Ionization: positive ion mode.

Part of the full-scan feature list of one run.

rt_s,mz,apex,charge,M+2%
673,471.147,1.3e1,-,-
674,100.009,7.3e0,-,-
674,532.220,1.3e1,-,-
674,165.984,1.0e1,-,-
675,112.517,1.9e1,-,-
676,240.106,3.8e1,-,-
676,124.958,8.1e0,-,-
676,288.632,1.9e1,-,-
676,453.244,1.4e1,-,-
676,184.075,1.2e1,-,-
676,243.890,6.5e0,-,-
677,637.202,4.7e1,-,-
677,412.212,4.2e1,-,-
677,619.256,3.0e1,-,-
677,158.007,1.5e1,-,-
677,523.040,1.3e1,-,-
677,141.961,4.9e1,-,-
677,287.628,2.1e1,-,-
677,154.988,1.8e1,-,-
677,582.284,1.1e1,-,-
677,145.953,1.0e1,-,-
677,605.226,6.1e0,-,-
678,596.306,4.9e1,-,-
678,601.265,2.8e1,-,-
678,169.975,1.3e1,-,-
678,130.005,1.3e1,-,-
678,630.164,1.0e1,-,-
678,137.972,7.1e0,-,-
679,130.967,2.6e1,-,-
679,112.966,9.1e0,-,-
679,144.980,9.1e0,-,-
680,101.010,6.1e0,-,-
680,440.269,1.3e1,-,-
680,153.986,1.0e1,-,-
681,335.266,3.6e1,-,-
681,128.953,3.4e1,-,-
681,568.238,3.1e1,1,-
682,571.244,1.7e1,-,-
682,261.222,4.6e1,-,-
682,337.274,4.1e1,-,-
